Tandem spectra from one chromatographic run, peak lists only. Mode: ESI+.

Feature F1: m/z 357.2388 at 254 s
m/z (Th) = 57.070,59.049,69.070,73.028,81.070,85.101,87.044,89.059,93.070,95.085,107.050,107.085,109.064,109.101,111.116,121.101,123.117,133.086,137.096,149.133,161.096,225.179,227.127,256.113,279.842,287.010,339.271,339.302
height = 100,49,77,77,68,30,68,80,39,58,29,42,29,49,30,31,59,48,33,45,32,34,30,32,38,33,45,34

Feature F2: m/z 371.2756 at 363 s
m/z (Th) = 73.047,84.081,91.057,101.059,118.086,129.054,130.086,147.112,191.076,200.043,216.950,218.983,219.984,220.981,234.961,251.085,254.160,263.084,285.009,354.213,355.197,371.275
height = 1,1,1,1,1,1,1,1,1,1,2,1,1,1,1,2,1,1,1,1,1,100

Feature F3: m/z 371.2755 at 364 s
m/z (Th) = 73.047,84.081,91.057,118.086,129.054,130.086,147.113,191.076,200.044,216.950,218.983,219.984,234.961,251.084,254.161,263.085,285.009,288.091,354.212,355.198,371.276
height = 1,1,1,1,1,1,1,1,1,2,1,1,1,2,1,1,1,1,1,1,100

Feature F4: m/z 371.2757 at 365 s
m/z (Th) = 91.057,118.086,129.054,130.086,147.112,191.039,191.076,200.043,216.950,218.983,234.961,251.085,254.161,263.084,285.009,371.275
height = 1,1,1,1,1,1,1,1,1,1,1,1,1,1,1,100

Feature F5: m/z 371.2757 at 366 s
m/z (Th) = 57.070,84.081,118.086,129.054,130.086,147.065,147.113,191.076,200.043,216.950,218.983,234.961,235.057,251.085,254.161,263.085,285.010,354.212,355.197,371.275
height = 1,1,1,1,1,1,1,1,1,1,1,1,1,1,2,1,1,1,1,100

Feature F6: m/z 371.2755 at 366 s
m/z (Th) = 73.047,84.081,91.057,118.086,129.054,130.086,147.065,147.113,175.119,191.039,191.076,200.043,216.950,218.983,234.961,235.056,251.085,254.161,263.085,285.009,288.092,354.213,355.197,371.275
height = 1,1,1,1,1,1,1,1,1,1,1,1,1,1,1,1,1,1,1,1,1,1,1,100

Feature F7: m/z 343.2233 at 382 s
m/z (Th) = 70.065,73.028,84.081,85.028,110.071,118.086,129.102,145.049,161.029,162.050,175.045,175.119,183.050,194.034,200.987,207.050,215.139,224.045,226.154,240.232,283.161,289.222,297.167,299.207,315.237,317.216,321.014,333.248
height = 78,30,95,72,31,38,49,32,31,88,62,35,31,50,30,48,68,46,33,28,49,51,89,65,100,71,30,36

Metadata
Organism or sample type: Archangium primigenium
Mass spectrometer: Orbitrap Fusion
Method: Orbitrap Fusion
Data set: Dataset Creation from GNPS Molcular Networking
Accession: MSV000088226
